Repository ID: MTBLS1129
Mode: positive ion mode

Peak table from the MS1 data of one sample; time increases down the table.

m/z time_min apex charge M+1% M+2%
292.200 0.44 6.8e3 1 15 -
218.983 0.44 1.1e4 - - -
179.990 0.44 4.9e3 - - -
218.154 0.44 3.8e3 - - -
189.018 0.44 3.3e3 - - -
442.967 0.45 3.9e3 - - -
207.986 0.45 3.8e3 - - -
630.075 0.45 4.4e3 - - -
223.965 0.46 4.8e3 - - -
195.969 0.46 2.0e4 - - -
646.046 0.47 1.2e4 1 19 -
112.006 0.47 4.6e3 - - -
172.977 0.47 4.1e3 - - -
270.952 0.48 6.4e3 - - -
444.016 0.48 4.2e3 - - -
139.531 0.48 4.0e3 - - -
346.045 0.48 1.5e4 - - -
173.522 0.49 4.1e3 - - -
353.094 0.49 3.9e3 2 31 -
236.073 0.49 1.0e4 - - -
167.013 0.49 3.4e3 - - -
123.040 0.50 3.7e3 - - -
163.968 0.50 3.7e3 - - -
347.028 0.51 1.2e4 - - -
156.041 0.51 8.4e3 - - -
381.003 0.51 6.5e3 - - -
325.045 0.51 6.1e3 - - -
460.971 0.51 5.0e3 - - -
404.020 0.51 4.8e3 - - -
159.028 0.51 4.7e3 - - -
128.950 0.51 1.3e4 - - -
363.000 0.51 1.1e4 - - -
128.019 0.51 9.0e3 - - -
192.032 0.52 2.0e4 - - -
110.008 0.52 1.7e4 1 15 -
159.969 0.52 4.7e3 - - -
141.000 0.52 2.1e4 - - -
88.021 0.52 1.1e4 - - -
273.952 0.52 5.6e3 - - -
375.213 0.52 4.5e3 - - -
151.036 0.52 4.1e3 - - -
199.190 0.52 3.6e3 - - -
160.133 0.53 1.3e4 1 21 -
188.128 0.53 5.2e3 - - -
154.991 0.53 3.7e3 - - -
327.057 0.53 1.2e4 2 22 -
202.038 0.53 9.4e3 - - -
176.121 0.53 3.6e3 - - -
434.120 0.54 8.7e3 2 46 -
254.004 0.54 6.7e3 - - -
334.122 0.54 6.0e3 - - -
851.259 0.54 5.4e3 - - -
277.032 0.54 4.7e3 - - -
484.115 0.54 4.3e3 - - -
272.169 0.54 4.2e3 - - -
210.018 0.54 3.8e3 - - -
186.112 0.54 2.1e4 - - -
112.050 0.54 2.0e4 - - -
203.146 0.54 1.8e4 - - -
324.058 0.54 1.1e4 - - -
189.123 0.54 1.0e4 - - -
196.986 0.54 9.3e3 - - -
427.094 0.54 7.7e3 - - -
172.133 0.54 7.0e3 - - -
515.143 0.54 5.9e3 - - -
362.010 0.54 5.4e3 - - -
499.986 0.54 4.8e3 - - -
499.114 0.54 4.0e3 - - -
150.981 0.54 3.2e3 - - -
262.130 0.55 1.6e4 1 12 -
387.006 0.55 1.2e4 - - -
236.070 0.55 1.1e4 - - -
402.017 0.55 1.0e4 - - -
484.974 0.55 6.0e3 - - -
244.971 0.55 4.7e3 - - -
287.978 0.55 4.6e3 - - -
192.160 0.55 4.4e3 - - -
210.983 0.55 3.6e3 - - -
139.018 0.55 3.4e3 - - -
128.986 0.55 2.0e4 - - -
136.024 0.55 2.0e4 - - -
188.023 0.55 1.7e4 - - -
173.012 0.55 9.0e3 - - -
155.030 0.55 7.7e3 - - -
316.989 0.55 6.6e3 - - -
154.035 0.55 6.4e3 - - -
405.009 0.55 5.0e3 - - -
260.043 0.55 4.5e3 - - -
180.545 0.55 3.9e3 - - -
146.996 0.55 3.8e3 - - -
252.988 0.55 3.3e3 - - -
315.021 0.55 3.3e3 - - -
293.070 0.56 4.2e3 - - -
185.029 0.56 4.0e3 - - -
160.018 0.56 3.9e3 - - -
232.116 0.56 3.4e3 - - -
301.012 0.56 3.2e3 - - -
145.050 0.56 2.1e4 - - -
441.109 0.56 6.2e3 1 23 -
302.969 0.57 5.3e3 1 17 -
393.003 0.57 4.3e3 - - -
428.029 0.57 3.8e3 - - -
377.024 0.57 3.3e3 - - -
158.505 0.57 3.2e3 - - -
191.981 0.57 3.0e3 - - -
96.045 0.57 9.5e3 - - -
337.055 0.57 4.4e3 - - -
80.050 0.57 3.6e3 - - -
368.022 0.57 3.3e3 - - -
406.147 0.58 6.3e3 - - -
87.026 0.58 4.8e3 - - -
249.046 0.58 4.8e3 - - -
694.082 0.58 4.1e3 1 32 -
495.088 0.58 3.7e3 - - -
523.036 0.58 3.6e3 - - -
324.043 0.59 1.3e4 1 12 -
290.080 0.59 6.3e3 - - -
691.069 0.59 5.3e3 - - -
637.142 0.59 3.2e3 1 39 -
653.119 0.59 1.9e4 1 21 11
444.008 0.59 1.8e4 1 12 9
291.063 0.59 1.0e4 - - -
347.039 0.59 9.0e3 - - -
471.050 0.59 5.0e3 - - -
251.071 0.59 4.8e3 - - -
215.049 0.59 4.4e3 - - -
675.101 0.59 3.9e3 - - -
241.156 0.59 3.3e3 - - -
288.200 0.59 3.2e3 - - -
328.535 0.60 2.1e4 2 33 -
193.003 0.60 2.0e4 - - -
173.523 0.60 1.7e4 2 14 -
120.019 0.60 1.0e4 - - -
613.158 0.60 9.7e3 - - -
236.973 0.60 7.4e3 - - -
300.006 0.60 6.9e3 - - -
320.545 0.60 6.8e3 2 35 -
466.098 0.60 6.0e3 - - -
203.150 0.60 5.9e3 - - -
401.063 0.60 5.6e3 - - -
260.516 0.60 5.0e3 - - -
617.992 0.60 4.1e3 1 33 -
789.040 0.60 3.6e3 1 41 -
208.972 0.60 3.3e3 - - -
256.994 0.60 3.1e3 - - -
205.021 0.60 2.1e4 1 22 15
272.967 0.60 2.1e4 - - -
357.036 0.60 1.9e4 1 22 -
409.001 0.60 1.5e4 1 15 -
374.029 0.60 1.3e4 - - -
311.030 0.60 1.3e4 1 13 -
156.020 0.60 1.1e4 2 16 -
247.138 0.60 8.0e3 - - -
138.671 0.60 7.2e3 - - -
94.040 0.60 6.1e3 - - -
670.070 0.60 4.4e3 - - -
88.000 0.60 4.3e3 - - -
341.057 0.60 4.1e3 1 38 -
239.006 0.60 4.1e3 - - -
288.029 0.60 4.0e3 - - -
327.003 0.60 3.5e3 - - -
332.068 0.60 3.3e3 - - -
237.989 0.61 1.5e4 - - -
295.064 0.61 9.3e3 - - -
117.519 0.61 8.4e3 - - -
108.514 0.61 7.6e3 - - -
160.030 0.61 7.5e3 - - -
499.030 0.61 5.7e3 - - -
216.017 0.61 3.8e3 - - -
292.000 0.61 3.3e3 - - -
234.028 0.62 3.1e3 - - -
453.024 0.63 3.3e3 - - -
347.026 0.63 7.3e3 - - -
258.943 0.63 5.5e3 - - -
229.155 0.64 1.1e4 - - -
404.014 0.64 6.5e3 - - -
213.015 0.64 4.0e3 - - -
422.028 0.64 3.5e3 - - -
203.043 0.64 3.0e3 - - -
118.124 0.64 3.4e3 - - -
139.985 0.66 3.9e3 - - -
110.008 0.66 1.9e4 - - -
150.077 0.67 1.0e4 - - -
405.207 0.67 4.0e3 1 33 -
238.529 0.67 3.2e3 - - -
296.029 0.67 3.1e3 - - -
288.962 0.68 7.3e3 - - -
125.517 0.68 4.9e3 - - -
172.015 0.68 4.7e3 2 15 -
258.031 0.68 4.3e3 - - -
345.030 0.68 4.1e3 - - -
181.022 0.68 3.2e3 2 29 -
269.529 0.68 8.8e3 2 22 -
223.032 0.68 7.2e3 2 18 -
255.006 0.68 6.2e3 - - -
202.517 0.68 5.5e3 - - -
343.020 0.68 5.0e3 1 17 -
273.038 0.68 4.5e3 - - -
370.053 0.68 3.5e3 1 32 -
320.036 0.68 3.4e3 - - -
